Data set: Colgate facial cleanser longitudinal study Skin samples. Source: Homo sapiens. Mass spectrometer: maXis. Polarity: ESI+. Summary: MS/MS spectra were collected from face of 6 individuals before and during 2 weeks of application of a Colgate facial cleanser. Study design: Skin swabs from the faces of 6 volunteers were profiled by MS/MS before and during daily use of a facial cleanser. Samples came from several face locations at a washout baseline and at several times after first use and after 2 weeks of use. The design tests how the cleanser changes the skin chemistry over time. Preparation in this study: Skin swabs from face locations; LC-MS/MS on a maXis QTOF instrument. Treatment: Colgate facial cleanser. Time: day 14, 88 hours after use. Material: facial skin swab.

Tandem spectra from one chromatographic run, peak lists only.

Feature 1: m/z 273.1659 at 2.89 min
162.0628:10 180.0102:8 216.0226:15 256.1286:9 273.1688:100

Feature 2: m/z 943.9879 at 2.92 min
268.9861:15 347.0737:11 381.0889:13 387.1862:15 419.1715:8 451.2532:9 516.3092:12 545.1801:10 553.0744:10 561.1429:7 562.1223:9 565.1384:7 575.2243:12 613.1125:15 665.0740:11 673.3458:14 677.9661:10 717.2623:10 738.0895:10 851.3731:9 940.5251:10 943.9949:100

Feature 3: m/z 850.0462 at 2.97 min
114.9836:8 172.0674:6 225.9313:9 245.9341:7 267.1607:13 268.1603:7 299.1105:8 299.9384:6 300.0787:7 359.9514:10 411.9363:9 453.0193:7 460.9855:7 514.3093:8 541.9626:10 547.2095:7 603.2169:11 604.1949:8 675.9891:8 808.0000:100 809.0024:16 850.0459:42

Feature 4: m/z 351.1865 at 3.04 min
89.0627:20 97.0656:18 133.0866:14 159.0934:21 176.0709:15 182.1516:12 184.0678:11 219.1205:9 267.1649:9 276.1634:9 287.1574:12 292.1074:13 293.0750:10 293.2075:21 303.1936:10 309.1938:18 327.1480:10 327.1990:13 347.1858:11 349.1665:53 349.1875:52 351.1863:100

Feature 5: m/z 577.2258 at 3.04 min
97.0247:16 127.0354:17 147.1150:14 177.1138:23 197.0974:12 222.0984:13 223.0921:18 239.1228:14 243.1718:15 285.0770:14 285.2354:13 300.1320:22 301.1372:16 305.1348:18 334.1747:15 363.2133:14 384.1469:13 399.1541:12 437.2524:17 481.1507:16 575.1935:15 577.2310:100

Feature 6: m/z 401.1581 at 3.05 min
84.0812:40 111.0705:29 133.0902:28 140.1059:38 159.0889:35 163.0739:26 167.0773:37 190.0605:27 205.0811:33 217.0828:35 218.0857:32 247.0962:92 248.0837:28 251.1103:33 277.0908:26 324.1487:30 330.1059:73 366.2342:27 383.1405:100 384.1530:27 399.2327:26 401.1581:52

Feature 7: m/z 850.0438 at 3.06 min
152.9988:4 175.9911:4 226.9088:4 245.9372:5 254.9723:5 265.1078:5 267.1575:5 274.1095:4 319.9359:7 332.9905:4 520.8588:5 543.9583:9 563.9868:9 603.2169:12 639.1184:4 655.9802:6 675.9580:9 747.2864:4 808.0022:100 809.0056:5 846.2773:5 850.0392:26

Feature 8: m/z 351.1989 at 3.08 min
89.0608:100 111.0680:35 133.0858:54 166.0875:59 177.1057:29 199.0213:29 200.1699:30 211.0913:28 256.0848:34 256.1782:34 259.0925:35 267.0938:33 275.0839:43 283.1885:43 293.1640:27 306.1371:28 327.1636:65 327.1887:30 334.1374:31 335.0696:26 349.1678:30 349.1916:29

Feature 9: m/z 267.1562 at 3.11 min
90.0060:5 129.0526:5 139.1102:8 158.0954:13 169.0990:6 173.0558:13 189.1234:13 194.0937:7 194.1260:8 209.1216:24 210.1156:2 213.1195:9 227.1994:8 249.1145:12 249.1541:8 250.8411:3 251.1201:3 263.0765:7 265.1326:6 267.1550:100

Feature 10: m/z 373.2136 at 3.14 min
85.0667:25 87.0367:30 88.9679:23 89.0613:61 133.0838:57 144.1190:27 160.1338:100 166.0865:53 177.1144:35 187.1065:42 199.1226:41 206.0867:25 211.1675:57 212.1713:44 215.1019:34 249.0985:23 282.1801:23 311.1997:27 320.1676:29 358.2083:26 371.2633:32 373.2141:56

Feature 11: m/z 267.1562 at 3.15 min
125.0558:17 167.1054:13 177.1283:34 187.0809:20 198.9616:26 209.1105:46 209.1313:20 211.0906:6 231.2175:30 249.1116:40 249.1443:45 267.1537:100

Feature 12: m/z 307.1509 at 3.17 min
114.0889:11 159.0810:11 179.1028:11 184.0711:14 204.1647:10 225.9921:10 235.0171:7 235.1319:14 249.1106:9 249.1458:13 266.2165:16 291.1318:44 294.0103:11 297.0830:19 305.2364:9 307.1489:100

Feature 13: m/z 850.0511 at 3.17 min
159.1160:7 245.9436:10 247.9093:8 277.1578:10 311.1483:7 325.1890:8 402.1130:8 432.9610:7 523.9560:6 543.9483:17 544.9648:6 563.9941:6 628.9863:6 655.9611:7 656.9596:6 675.9845:17 750.9915:7 789.9786:7 808.0103:100 809.0111:16 847.4611:7 850.0488:29

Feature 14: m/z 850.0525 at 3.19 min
133.0679:7 164.1166:6 167.0758:6 173.9917:7 187.1465:6 236.9527:6 257.9372:6 277.0981:8 281.1000:7 295.2155:6 296.1316:6 299.9245:12 300.1228:6 451.9592:7 523.9442:6 563.9669:13 655.9711:13 675.9730:11 685.3805:6 808.0011:100 809.0164:30 850.0515:38

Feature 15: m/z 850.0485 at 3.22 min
163.0788:5 175.9872:9 177.0952:7 205.0959:10 245.9391:7 265.0141:5 319.9485:6 369.0001:7 399.0297:5 410.1501:5 451.9654:6 462.9928:6 543.9495:5 550.1773:5 583.9637:5 596.2723:6 675.9843:15 677.9750:5 807.9985:100 809.0031:11 809.9836:5 850.0447:31

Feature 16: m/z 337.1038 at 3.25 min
80.9483:7 138.8456:3 163.0822:10 183.1456:7 214.2006:9 246.1401:12 256.1347:6 289.1779:8 290.1645:8 296.1350:10 297.3248:8 313.1400:8 317.1839:2 319.1867:7 320.1423:8 335.1790:18 337.1071:100

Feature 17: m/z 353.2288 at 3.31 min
83.0843:6 151.0197:8 231.9713:2 242.1539:5 306.2157:4 307.1968:8 315.1541:5 331.2027:5 335.2209:6 336.2177:10 337.1897:5 345.1207:4 347.1021:3 351.1753:9 351.2113:14 353.2273:100

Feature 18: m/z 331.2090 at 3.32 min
99.0794:4 149.0560:17 167.0660:4 185.1659:3 191.1083:6 224.0491:2 229.0517:3 237.2138:4 245.2268:4 247.0903:3 251.0966:3 269.1389:3 272.1641:3 275.1961:1 288.1940:2 312.0402:1 315.1464:3 329.0572:1 329.1900:6 331.2086:100

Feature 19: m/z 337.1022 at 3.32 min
181.0528:8 187.1054:8 201.0080:6 257.1628:6 259.0526:7 276.2096:8 277.1339:6 278.1391:8 279.1553:8 303.1703:12 329.2212:9 331.2044:12 333.1845:5 335.1568:8 335.1844:21 337.1038:100

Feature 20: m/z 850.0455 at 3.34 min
129.1018:8 173.1127:6 175.1094:6 207.0636:6 225.1133:7 227.9273:15 228.9122:6 231.9005:8 317.1826:6 319.9198:10 346.1511:10 356.2058:8 372.9943:6 544.9760:7 564.0077:7 675.9698:9 676.0109:9 695.9930:10 807.9994:100 809.0040:27 810.0217:15 850.0477:81

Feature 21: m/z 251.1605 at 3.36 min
120.0866:13 161.0809:9 187.1398:8 247.0960:7 251.1612:100

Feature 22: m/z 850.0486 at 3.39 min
173.0980:6 229.0815:5 247.1617:7 261.1849:6 297.9285:8 307.0780:7 319.9363:7 331.1050:5 370.2671:5 389.1558:5 439.2448:5 460.9976:5 492.2721:5 501.0150:5 506.3148:5 522.2686:7 563.9585:8 675.9742:13 808.0022:100 808.9993:15 809.0535:8 850.0459:41

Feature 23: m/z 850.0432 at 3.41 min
93.0709:8 209.0859:8 234.9621:11 243.1317:8 245.9408:9 266.9230:9 299.9276:13 309.9659:8 314.1099:9 332.9744:11 349.1143:7 402.1520:8 419.2135:8 465.2393:9 523.9420:9 563.9700:21 675.9756:13 694.0225:9 807.9977:100 809.0041:50 810.0171:20 850.0355:30

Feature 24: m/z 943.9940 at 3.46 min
175.1461:11 219.1425:12 233.0167:11 257.0670:8 271.1704:12 296.1056:9 323.0825:8 351.2053:12 377.2449:9 395.2473:15 397.0692:9 403.0944:8 415.0677:11 439.2675:10 451.1309:10 486.1865:12 511.0033:11 553.1907:10 621.3935:11 848.1407:8 925.3854:13 943.9962:100

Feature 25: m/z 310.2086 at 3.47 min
97.1014:24 99.0452:18 153.0481:20 155.0789:22 167.0984:26 173.1459:25 175.1499:24 183.1078:20 191.1484:28 231.1750:14 235.2468:24 249.0641:14 249.1040:17 249.1892:24 250.1780:100 251.1894:26 270.2460:15 271.2646:20 275.2003:34 292.2336:17 308.1710:15 310.2056:35

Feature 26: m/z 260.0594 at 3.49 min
92.0251:33 94.0175:3 121.0249:2 169.0407:100 170.0409:7 171.0373:14 181.0888:3 260.0586:31

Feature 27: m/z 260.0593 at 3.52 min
92.0274:14 94.0237:4 148.1124:4 169.0408:100 170.0423:7 171.0372:19 187.1225:5 200.1969:3 201.1490:4 205.0821:5 241.1832:3 243.1694:2 245.1774:3 257.2523:2 258.1255:3

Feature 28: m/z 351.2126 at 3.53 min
179.0657:5 193.1009:5 197.1349:7 215.1271:3 234.0674:6 244.0974:5 289.1675:4 290.1952:5 307.1076:6 335.1835:4 341.1280:5 345.2232:3 349.1974:16 349.2744:3 351.2116:100

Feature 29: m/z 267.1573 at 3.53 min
133.1016:19 167.0690:21 207.2006:20 209.1153:21 231.1438:11 245.0372:13 250.1526:15 265.1032:15 267.1551:100

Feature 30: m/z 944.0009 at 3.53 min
164.9188:9 221.0565:10 221.1105:13 251.0574:10 256.1704:15 283.0435:16 292.1509:11 304.0947:12 331.1235:12 402.1253:9 402.2079:12 409.1045:12 424.4750:9 440.6565:11 449.1554:12 463.2835:17 511.1054:9 544.2362:11 564.1264:12 653.2267:14 684.2988:10 943.9908:100

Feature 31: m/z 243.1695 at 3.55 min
85.0968:21 105.0764:15 109.0984:22 111.1152:26 154.1182:36 155.1228:39 175.0336:11 179.0358:15 180.1026:15 183.0654:16 191.1631:5 197.1236:18 199.1275:15 200.1658:100 201.1629:33 202.1686:12 207.1006:24 243.1725:60

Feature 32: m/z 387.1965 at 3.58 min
89.0571:8 135.0776:9 179.1089:8 202.0049:7 203.0471:10 225.0890:7 245.1073:9 253.1372:12 275.2037:9 281.0935:11 302.1720:5 321.2271:7 333.2085:4 349.1222:6 359.1516:7 371.1863:5 384.2838:6 385.2287:6 387.2006:100

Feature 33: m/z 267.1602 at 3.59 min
98.0941:100 135.1172:52 178.0343:60 202.0456:81 205.1193:57 221.1551:67 249.1378:73 250.1489:31

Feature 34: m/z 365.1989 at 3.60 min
109.0633:32 134.0951:32 165.0867:27 167.0699:42 181.0313:29 206.0943:55 251.1263:42 268.1933:24 270.2379:30 281.2088:38 299.1314:35 305.1371:29 305.1993:26 327.2348:40 347.2048:22 349.1946:24 363.0268:24 363.1728:90 363.2114:73 363.2524:24 363.3154:44 365.1981:100

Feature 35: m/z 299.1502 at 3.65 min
97.1022:29 107.0839:19 137.0569:24 141.9815:19 152.1514:8 173.1366:12 193.1306:20 215.2037:15 221.1206:14 221.2237:22 237.1440:14 239.1482:27 239.9949:4 243.1961:13 257.0523:15 257.2465:66 258.2555:19 281.1569:25 299.1462:100

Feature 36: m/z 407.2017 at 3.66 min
173.0760:8 174.0898:9 184.0721:12 203.1380:7 215.1287:18 251.1263:23 252.1325:16 263.1142:9 265.1221:12 271.2179:8 283.1582:10 293.1389:9 299.1342:8 334.1739:12 343.1752:9 349.1971:9 377.1923:12 389.2040:15 389.2688:8 404.8450:8 405.2222:13 407.2033:100

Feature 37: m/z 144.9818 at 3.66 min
121.9650:46 126.1003:14 126.8779:4 144.9828:100

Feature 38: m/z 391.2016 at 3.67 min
100.0839:17 101.0569:15 129.0532:21 156.1016:20 173.0809:33 173.1303:14 180.0874:23 191.0649:18 207.1281:10 211.1521:20 227.1193:16 245.1373:28 285.0936:14 304.2270:17 334.1888:23 335.1874:16 372.2245:21 373.2051:13 374.2279:17 385.1139:12 389.2433:100 389.2975:12

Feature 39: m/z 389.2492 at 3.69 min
123.0753:4 127.0777:4 141.0888:4 149.0219:8 169.0420:4 171.1571:5 173.0832:5 227.1369:4 245.1428:4 271.2319:5 285.0089:4 323.1281:8 337.2554:3 351.2407:4 353.2201:4 360.1465:4 361.0817:5 369.1452:5 373.2072:4 387.1755:4 387.2469:4 389.2498:100

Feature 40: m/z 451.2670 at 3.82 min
169.0911:23 191.1000:15 207.1236:15 226.0731:24 264.0251:14 289.0690:24 297.0702:21 307.1133:15 309.1613:19 339.1422:15 340.2315:21 372.2156:16 375.2186:15 389.2368:24 414.2285:17 415.2292:20 416.2513:25 431.2303:21 433.2690:25 449.2539:30 449.3058:15 451.2703:100

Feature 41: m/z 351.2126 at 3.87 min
153.0866:3 165.0226:2 181.1327:4 183.1719:3 255.0453:2 284.1682:5 287.1604:1 295.2043:2 307.1378:2 308.1278:4 311.0478:3 322.1944:3 327.1610:3 331.1886:3 333.1989:5 335.2164:4 346.9461:1 347.2036:4 349.1989:16 351.2116:100

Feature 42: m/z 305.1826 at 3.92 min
137.0555:8 151.1019:10 183.1833:13 198.0087:8 245.0315:7 245.1484:100 246.0960:7 246.1564:6 259.0978:9 301.1729:4 303.1278:7

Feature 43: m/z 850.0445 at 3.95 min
95.0514:14 164.0751:10 167.0844:7 175.9897:12 179.0641:8 196.1192:7 233.9090:7 245.9407:7 247.9422:10 297.1212:7 304.9273:9 319.9316:7 327.9902:9 348.9730:12 371.1569:10 451.9386:8 543.9658:9 675.9825:12 808.0008:100 808.9907:13 809.0200:22 850.0515:29

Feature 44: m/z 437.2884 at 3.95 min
197.0642:12 209.0824:4 221.0773:5 233.0674:6 251.1181:4 251.1567:4 265.1359:5 267.1129:4 275.1108:6 277.0959:6 291.2102:6 317.2115:8 321.1415:5 321.1730:4 375.1068:5 401.2812:3 415.0936:5 419.2849:18 420.2885:6 421.2082:6 435.2704:22 437.2898:100

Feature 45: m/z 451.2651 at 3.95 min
102.0588:16 111.0792:19 114.0398:14 162.0642:16 182.1303:15 206.1288:16 221.0782:16 225.0288:24 249.1502:29 251.1236:14 251.1749:23 275.2093:18 305.1736:17 333.1702:16 363.2090:16 391.1908:14 391.2335:13 393.2293:14 409.1135:13 433.2497:20 449.2472:63 451.2683:100

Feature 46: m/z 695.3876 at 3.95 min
81.0346:10 97.0645:9 108.0883:8 127.0715:8 141.0587:8 191.1087:9 207.0773:8 239.1233:9 252.1077:12 257.0641:8 269.1965:7 271.1488:10 293.1552:9 297.1935:9 305.1963:11 326.2299:8 363.1374:8 365.1949:8 383.1429:9 429.1354:8 525.3227:10 695.3839:100

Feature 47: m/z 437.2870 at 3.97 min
112.0859:6 120.0785:5 165.0866:5 170.1201:4 181.0843:3 183.0592:4 206.1125:4 213.1416:3 221.0487:3 229.1587:3 249.1487:4 250.1459:4 251.1639:8 265.1378:4 331.1061:4 367.1973:3 375.1857:4 420.2697:4 434.2631:3 435.2353:7 435.2736:15 437.2831:100

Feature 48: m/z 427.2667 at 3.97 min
124.9189:7 183.0418:7 183.0984:10 196.1028:7 208.1669:6 231.0664:6 234.1798:7 272.2032:5 276.1286:6 294.1813:10 295.2133:7 337.1749:8 345.1737:7 352.2101:8 356.1394:10 391.2873:7 393.1858:7 408.2028:7 411.2263:6 425.1767:7 425.2155:6 427.2665:100

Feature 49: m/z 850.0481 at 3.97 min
161.0636:12 174.0602:6 183.0945:7 203.0731:6 212.2015:7 217.1265:8 223.0702:9 298.1875:7 319.9351:6 333.1135:6 348.9654:6 351.2107:6 409.1769:6 437.2624:8 487.9294:6 501.0221:7 543.9744:6 675.9848:15 677.9786:7 808.0026:100 808.9980:18 850.0517:47

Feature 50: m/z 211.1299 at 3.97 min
81.0674:15 111.1120:6 155.1001:16 192.0981:7 193.0949:10 195.1239:8 211.1331:100

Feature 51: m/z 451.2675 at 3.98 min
133.1059:14 151.0357:10 156.0786:14 172.1169:10 210.0777:11 213.0598:11 233.0588:11 237.0717:13 259.0856:12 275.1567:11 278.1418:12 279.1284:13 312.0519:15 328.1249:10 336.1958:21 373.2436:13 393.2409:14 394.2185:15 419.2097:15 448.2646:12 449.2478:26 451.2650:100

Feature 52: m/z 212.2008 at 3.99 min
95.0866:14 105.0285:10 111.0787:17 133.0956:8 147.1177:13 155.1412:16 172.9786:11 193.1611:7 212.2025:100

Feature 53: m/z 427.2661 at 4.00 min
99.0425:17 146.1047:15 175.1340:12 182.1156:19 195.0484:13 202.0668:16 208.1427:11 219.1413:10 255.0846:14 257.1563:13 270.0358:12 299.1530:9 324.1213:7 366.2796:12 388.1687:10 409.2580:17 410.2182:11 411.2357:9 425.1747:12 425.2146:14 425.2788:17 427.2604:100

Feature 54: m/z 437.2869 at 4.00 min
172.0937:9 173.0977:8 209.0773:8 217.1547:6 233.0635:8 252.1303:9 265.1375:9 295.1834:6 308.1571:7 311.0577:9 319.2006:8 321.1572:6 325.2137:9 329.1550:6 349.1994:10 354.1657:6 355.3809:7 390.2578:7 419.2680:13 435.1658:11 435.2679:42 437.2843:100

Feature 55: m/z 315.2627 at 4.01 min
149.0545:71 150.8153:9 165.0347:6 167.0665:16 171.0626:9 201.0336:12 212.2003:100 213.2051:22 223.2040:21 237.2222:19 242.1158:10 251.1515:13 299.2260:10 313.0895:16 313.1618:73 313.2068:13 313.2490:16

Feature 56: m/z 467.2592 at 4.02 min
107.0839:18 133.0904:18 167.1046:13 183.1006:23 191.0866:15 193.1142:11 222.1253:13 229.0742:11 247.1987:13 251.1223:84 252.1325:18 265.0845:21 265.1497:13 277.1548:14 293.1214:16 309.1734:16 327.2148:14 347.2188:13 392.2192:16 427.0805:11 447.0540:14 467.2534:100

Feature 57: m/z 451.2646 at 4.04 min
160.9828:19 178.1168:16 191.1389:15 197.0806:14 209.0801:33 225.1043:19 239.0997:16 239.1835:20 267.1267:13 295.2225:18 335.1822:68 345.2038:17 349.1962:18 370.2013:14 390.2595:16 431.2097:13 433.2596:20 434.2303:16 448.3007:15 449.2262:26 449.2855:27 451.2690:100

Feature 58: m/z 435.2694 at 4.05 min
111.0811:8 157.0605:5 159.0809:8 167.0693:9 177.1197:8 191.0670:5 203.1471:12 206.0699:9 245.1457:7 249.0991:9 249.1798:6 275.1745:6 335.0434:7 347.2441:5 375.2291:6 399.3028:8 401.2159:6 417.2458:6 419.2802:6 433.2123:7 433.2543:18 435.2722:100

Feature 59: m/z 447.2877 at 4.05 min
122.0616:4 133.0882:4 180.0678:5 183.1056:4 205.1185:8 207.0598:5 225.0867:5 287.1698:4 309.1758:3 338.1933:5 356.2589:3 385.0872:3 386.2248:3 389.1863:5 403.1028:3 409.2760:5 428.2465:4 429.1104:3 430.2910:3 431.0893:3 445.1905:3 447.2917:100

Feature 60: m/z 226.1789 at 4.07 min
109.1023:96 126.0553:85 135.1178:54 141.9612:54 151.1480:72 164.1462:78 167.1094:66 180.1809:88 181.1557:94 181.1750:69 198.1811:100 207.1509:38 209.1880:47

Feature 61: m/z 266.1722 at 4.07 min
154.0789:22 177.0967:15 193.1263:15 226.2185:21 247.1660:15 266.1700:100

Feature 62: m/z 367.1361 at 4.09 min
174.1482:12 241.0188:10 245.1917:10 275.1493:11 299.0955:10 333.2484:3 340.2183:10 341.1783:12 349.1330:12 365.1375:38 365.1812:15 365.2196:13 367.1363:100

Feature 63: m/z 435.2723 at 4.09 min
155.0732:4 166.1272:6 251.1175:5 253.1949:4 259.1567:6 261.1390:10 287.1860:6 293.1718:5 308.1298:5 329.1519:9 331.2009:3 335.1866:13 361.2932:4 387.1763:4 393.1405:7 395.2194:6 401.1996:4 417.2531:6 417.3323:6 433.2075:4 433.2596:15 435.2710:100
